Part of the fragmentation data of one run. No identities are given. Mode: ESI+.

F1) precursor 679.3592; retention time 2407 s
595.0402 : 22
597.3663 : 16
619.5753 : 28
621.5208 : 33
623.4144 : 15
635.3454 : 54
643.6245 : 15
660.8555 : 23
661.5746 : 100
662.5981 : 87

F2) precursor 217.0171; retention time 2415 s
114.1351 : 10
115.0634 : 16
135.0655 : 11
155.0349 : 63
157.1012 : 100
173.0100 : 93
175.0515 : 15
175.9442 : 16
199.0527 : 91
200.1195 : 13

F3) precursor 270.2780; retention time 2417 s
88.0475 : 6
158.0633 : 7
168.1873 : 8
207.1016 : 6
210.1075 : 11
212.1437 : 7
214.1604 : 7
228.0575 : 7
252.2229 : 63
253.1514 : 100

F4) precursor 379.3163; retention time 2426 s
281.3141 : 6
291.2547 : 7
295.2232 : 6
319.1865 : 16
333.3977 : 9
343.3404 : 9
349.2370 : 7
361.2948 : 100
362.2771 : 16
370.8582 : 7

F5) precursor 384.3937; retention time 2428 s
97.9824 : 9
103.0750 : 89
128.9537 : 26
162.9912 : 10
170.1700 : 9
170.1876 : 8
188.1808 : 7
323.3310 : 100
366.3729 : 33
384.3911 : 36

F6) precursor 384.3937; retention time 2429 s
103.0899 : 23
175.0617 : 28
310.2216 : 11
323.3893 : 38
326.0974 : 13
337.2544 : 23
338.2981 : 21
348.2883 : 12
366.3043 : 100
367.3205 : 43

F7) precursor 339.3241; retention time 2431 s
95.0852 : 15
97.1008 : 10
109.1009 : 12
111.1165 : 6
123.1166 : 8
137.1323 : 5
249.2574 : 3
267.2679 : 14
285.2785 : 84
339.3231 : 100

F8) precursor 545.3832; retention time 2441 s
459.9306 : 11
485.3093 : 18
486.5422 : 8
491.4919 : 8
502.5663 : 12
509.3413 : 14
510.3923 : 14
526.6247 : 19
527.5175 : 100
528.4582 : 23

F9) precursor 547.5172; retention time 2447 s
209.1559 : 2
210.1335 : 100
210.8796 : 2
227.1775 : 30
394.4859 : 3
512.5865 : 4
513.6063 : 2
529.5131 : 7
530.5487 : 79
547.5179 : 10

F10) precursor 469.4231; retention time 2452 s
128.9531 : 100
164.9206 : 30
220.1241 : 27
279.3323 : 29
293.8825 : 30
328.8358 : 33
329.1725 : 67
379.3550 : 55
397.3661 : 32
413.0529 : 34

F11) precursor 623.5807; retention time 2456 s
286.1576 : 100
337.2409 : 5
339.2945 : 5
511.2677 : 6
547.5378 : 41
563.2747 : 4
566.3467 : 5
567.3011 : 17
605.5205 : 10
606.5097 : 8

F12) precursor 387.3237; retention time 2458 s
172.9927 : 10
201.0513 : 100
217.0478 : 6
219.0935 : 11
243.0821 : 8
303.1181 : 3
313.1204 : 3
326.9861 : 3
331.2411 : 4
369.2916 : 24

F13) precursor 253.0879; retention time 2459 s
59.0270 : 21
138.1258 : 12
168.9456 : 10
192.9686 : 35
194.9690 : 52
196.2001 : 16
210.9988 : 61
217.1502 : 11
235.1408 : 100
236.0425 : 14

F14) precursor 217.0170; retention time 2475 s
115.1516 : 8
133.0923 : 7
155.1320 : 66
157.0437 : 100
157.9764 : 11
173.0475 : 72
175.1006 : 23
176.0320 : 14
199.1457 : 72
200.0113 : 8

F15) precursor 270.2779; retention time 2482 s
102.1200 : 7
116.0533 : 10
185.0359 : 9
206.9657 : 17
210.1032 : 10
212.1815 : 8
234.2019 : 12
235.2133 : 35
252.1371 : 55
253.2217 : 100

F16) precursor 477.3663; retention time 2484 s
337.2763 : 7
392.1332 : 5
393.2761 : 6
417.3121 : 9
419.5012 : 13
435.3434 : 9
441.3738 : 11
459.4418 : 100
460.4325 : 41
468.6591 : 10

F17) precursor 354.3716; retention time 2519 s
103.0750 : 10
119.0700 : 1
163.1326 : 1
284.2948 : 1
354.3720 : 100

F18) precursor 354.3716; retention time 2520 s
103.0289 : 100
175.0340 : 52
284.3343 : 15
285.1696 : 4
295.2542 : 6
296.1514 : 4
319.3609 : 6
322.3982 : 4
336.2433 : 22
337.2168 : 41

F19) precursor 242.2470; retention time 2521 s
158.0145 : 16
182.1497 : 28
183.0818 : 16
184.0801 : 10
195.9603 : 11
200.0929 : 16
201.1257 : 11
207.0835 : 17
224.1262 : 100
225.1395 : 83

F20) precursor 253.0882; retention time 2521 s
108.9263 : 36
116.9679 : 27
138.1283 : 18
168.9839 : 84
178.1593 : 16
195.0356 : 18
196.1693 : 100
229.9231 : 21
236.1992 : 18
239.9198 : 18

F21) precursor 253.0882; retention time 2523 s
58.9770 : 22
169.0121 : 10
193.0521 : 34
195.0332 : 58
196.1156 : 18
207.2166 : 10
211.0140 : 58
217.2144 : 17
235.1609 : 100
236.2126 : 16

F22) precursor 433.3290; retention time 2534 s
85.0885 : 55
99.0673 : 28
127.0387 : 87
141.0641 : 99
148.9670 : 15
275.1178 : 97
289.1866 : 100
293.1837 : 31
307.2122 : 43
415.3995 : 4

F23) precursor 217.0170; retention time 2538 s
114.0835 : 6
155.1001 : 50
157.0756 : 100
158.0688 : 7
161.1602 : 5
173.1398 : 64
175.0795 : 18
180.2023 : 6
199.1379 : 78
200.0255 : 6

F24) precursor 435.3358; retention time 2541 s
85.0391 : 31
127.0323 : 37
140.9810 : 33
171.1595 : 38
276.1235 : 32
277.0967 : 36
290.1302 : 42
291.1667 : 56
417.3697 : 100
418.4340 : 35

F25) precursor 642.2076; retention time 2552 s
223.0062 : 15
355.0999 : 65
371.1101 : 78
445.1570 : 37
584.6874 : 12
592.6772 : 18
593.2821 : 100
607.4144 : 18
624.4320 : 23
625.4673 : 22

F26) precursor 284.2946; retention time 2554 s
123.0217 : 2
164.1299 : 3
200.1660 : 2
214.2324 : 2
227.1065 : 3
228.1706 : 3
248.2260 : 15
249.2261 : 48
266.1910 : 33
267.2255 : 100

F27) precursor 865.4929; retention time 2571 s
463.2367 : 39
464.2171 : 6
481.3571 : 2
509.2549 : 100
510.2378 : 15
527.2314 : 5
847.5515 : 5
848.6671 : 2

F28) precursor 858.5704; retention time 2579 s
503.2476 : 39
516.6226 : 35
659.7520 : 60
673.6945 : 100
696.6602 : 35
771.5897 : 72
773.5703 : 46
799.6565 : 93
840.6010 : 56
841.6578 : 45

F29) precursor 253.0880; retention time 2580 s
59.0097 : 23
138.1285 : 10
169.0443 : 10
193.0104 : 43
195.0557 : 60
196.1281 : 15
207.1137 : 14
211.0219 : 69
235.2430 : 100
236.2958 : 14

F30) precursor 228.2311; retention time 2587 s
88.0473 : 24
127.9783 : 47
142.0779 : 16
167.9989 : 30
170.0668 : 59
182.1125 : 18
192.1959 : 25
193.1054 : 34
210.1542 : 91
211.1374 : 100

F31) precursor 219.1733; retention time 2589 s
109.0972 : 25
121.1518 : 36
135.1242 : 82
137.0665 : 33
149.1293 : 60
159.0235 : 37
163.0924 : 84
177.1814 : 65
201.1790 : 100
202.1079 : 40

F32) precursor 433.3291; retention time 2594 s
85.0616 : 42
99.0732 : 20
127.0529 : 67
141.0532 : 77
148.9542 : 21
275.1326 : 100
289.0886 : 93
293.1859 : 29
307.1663 : 30
415.4142 : 6

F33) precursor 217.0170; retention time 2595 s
111.0237 : 18
129.0781 : 20
155.0504 : 60
157.0002 : 100
161.0920 : 14
173.0872 : 90
175.0774 : 28
176.0540 : 13
189.0158 : 12
199.0526 : 87

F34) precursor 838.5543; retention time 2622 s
402.2391 : 21
406.3627 : 20
602.4345 : 29
620.4243 : 56
653.5659 : 100
779.7475 : 36
780.7266 : 21
820.7167 : 51
821.6988 : 21
838.5502 : 69

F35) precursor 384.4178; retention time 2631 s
102.9562 : 11
175.1155 : 8
212.2019 : 100
213.1618 : 11
216.2175 : 7
240.2949 : 8
337.1549 : 9
356.3417 : 7
366.3711 : 75
367.4023 : 14

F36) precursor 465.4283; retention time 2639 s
269.1684 : 4
281.2601 : 4
283.2350 : 5
297.2034 : 7
357.3231 : 7
375.3431 : 82
391.3371 : 6
393.3200 : 100
411.3028 : 28
447.3850 : 16

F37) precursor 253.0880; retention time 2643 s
138.1554 : 20
175.0634 : 11
178.1446 : 12
192.9713 : 56
195.0181 : 62
196.1283 : 27
211.0569 : 77
217.2310 : 13
235.1223 : 100
236.2005 : 23

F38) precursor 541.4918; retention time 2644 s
457.1846 : 15
481.3494 : 18
482.2220 : 11
483.4586 : 26
485.3032 : 59
495.5414 : 15
498.3054 : 15
523.3074 : 100
524.3349 : 74
532.6307 : 20

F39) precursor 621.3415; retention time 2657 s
225.0674 : 11
229.0985 : 7
239.0830 : 9
271.2055 : 5
279.1142 : 4
337.1925 : 6
415.1794 : 21
453.1214 : 4
509.1845 : 7
621.3483 : 100

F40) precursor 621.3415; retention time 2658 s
225.0366 : 19
229.0959 : 10
239.0827 : 20
271.2037 : 9
335.2099 : 12
337.2309 : 15
415.2422 : 100
416.2476 : 13
509.2805 : 24
565.3322 : 79

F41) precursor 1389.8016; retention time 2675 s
506.5202 : 35
514.5122 : 31
772.6007 : 54
860.7482 : 26
1107.2190 : 20
1287.0482 : 22
1345.9225 : 34
1358.1425 : 27
1371.9664 : 100
1381.0712 : 24

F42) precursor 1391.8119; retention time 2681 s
738.3873 : 36
868.8407 : 25
1119.5165 : 27
1215.3032 : 34
1224.7714 : 22
1246.0521 : 36
1259.3071 : 22
1272.5293 : 32
1329.4752 : 36
1373.8367 : 100

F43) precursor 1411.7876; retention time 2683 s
550.1728 : 7
552.1887 : 5
696.2308 : 13
738.5480 : 6
900.6003 : 11
901.6022 : 4
1249.7378 : 3
1265.7308 : 33
1266.7332 : 15
1411.7875 : 100

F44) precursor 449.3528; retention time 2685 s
85.0419 : 51
86.1207 : 25
140.9984 : 96
142.0541 : 60
290.1281 : 54
291.1170 : 57
307.2144 : 30
308.1897 : 84
309.1723 : 100
431.3486 : 70

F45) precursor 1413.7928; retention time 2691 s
696.3119 : 2
697.4000 : 1
901.7742 : 2
1266.8274 : 7
1267.8208 : 4
1268.8213 : 2
1413.8066 : 100

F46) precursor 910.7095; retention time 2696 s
222.0385 : 25
650.8376 : 100
826.7244 : 36
851.8453 : 23
853.6985 : 23
867.0907 : 23
875.7866 : 23
880.3522 : 29
892.7715 : 81
893.7927 : 98

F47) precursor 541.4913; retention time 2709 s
369.3925 : 6
439.3684 : 6
481.4052 : 6
483.5222 : 17
485.4961 : 6
499.5998 : 8
505.4583 : 9
523.5087 : 100
524.5170 : 30
541.4979 : 66

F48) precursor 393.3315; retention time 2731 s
239.0849 : 8
249.2256 : 7
253.2309 : 7
281.2276 : 11
295.2015 : 11
309.2008 : 13
337.2507 : 7
357.3692 : 14
375.3594 : 100
376.3507 : 9

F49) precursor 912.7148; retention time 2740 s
806.7634 : 32
825.6909 : 86
826.6987 : 31
827.7947 : 49
850.5516 : 31
855.7482 : 30
869.7092 : 35
877.9150 : 42
894.7526 : 100
895.7825 : 40

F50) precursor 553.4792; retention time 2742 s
409.3954 : 8
427.3812 : 3
463.4730 : 13
481.4821 : 100
535.5224 : 41
536.4668 : 1

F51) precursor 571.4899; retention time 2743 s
430.2361 : 4
431.2165 : 14
432.2332 : 4
511.3192 : 5
515.3514 : 22
516.4856 : 4
552.7574 : 6
553.5550 : 100
554.5629 : 12
563.3770 : 6

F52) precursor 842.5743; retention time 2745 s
393.0584 : 47
463.2249 : 55
500.6559 : 44
518.4771 : 49
657.7167 : 100
757.4551 : 44
782.7916 : 70
783.5873 : 45
824.7316 : 80
825.7087 : 41

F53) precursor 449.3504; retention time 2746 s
84.9982 : 39
99.0590 : 29
141.0427 : 100
142.0574 : 81
289.0002 : 29
290.1020 : 83
291.1132 : 72
308.2608 : 36
309.1744 : 44
431.4425 : 26

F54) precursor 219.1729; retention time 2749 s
121.0647 : 6
123.1093 : 5
135.0684 : 12
149.0361 : 12
159.0166 : 10
163.1501 : 10
191.1729 : 5
201.1495 : 15
202.2537 : 4
203.1219 : 100

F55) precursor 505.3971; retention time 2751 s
278.1075 : 17
379.3297 : 13
441.5211 : 20
445.6914 : 30
463.3482 : 12
469.4018 : 17
486.9712 : 38
487.5785 : 100
488.5525 : 20
496.4548 : 18

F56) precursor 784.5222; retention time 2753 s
120.9659 : 5
124.9990 : 4
163.1121 : 3
184.0730 : 100
203.1420 : 6
219.1742 : 26
220.1777 : 12
325.2733 : 5
326.2740 : 4
339.2895 : 4

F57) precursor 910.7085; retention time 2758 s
283.0967 : 35
285.0881 : 16
473.2224 : 17
474.2225 : 38
475.2200 : 16
648.6593 : 82
649.6182 : 75
650.6624 : 100
692.4238 : 69
893.0608 : 22

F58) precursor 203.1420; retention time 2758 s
119.1027 : 11
121.0966 : 13
133.1620 : 17
143.0233 : 20
147.1867 : 18
157.0463 : 12
160.1964 : 8
175.1833 : 57
185.1770 : 100
188.1407 : 17

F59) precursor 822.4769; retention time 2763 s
386.3142 : 9
459.3359 : 16
460.2925 : 27
483.2662 : 30
484.2050 : 31
518.3907 : 10
604.2621 : 100
623.5723 : 83
724.5865 : 12
804.4835 : 26

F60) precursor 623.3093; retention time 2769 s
137.0244 : 4
267.2471 : 88
322.0352 : 66
511.3131 : 6
563.6179 : 6
565.5465 : 4
567.2704 : 17
604.4235 : 8
605.7177 : 56
606.3946 : 100

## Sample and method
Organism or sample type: Homo sapiens
Mass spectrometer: LTQ Orbitrap Velos
Study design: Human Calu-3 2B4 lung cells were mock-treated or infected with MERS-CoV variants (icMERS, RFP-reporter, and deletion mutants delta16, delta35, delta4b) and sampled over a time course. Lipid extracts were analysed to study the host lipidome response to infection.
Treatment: MERS-CoV expressing RFP infection
Method: lipidomics, positive mode
Time: 7 hours
Material: Calu-3 2B4 cells
Data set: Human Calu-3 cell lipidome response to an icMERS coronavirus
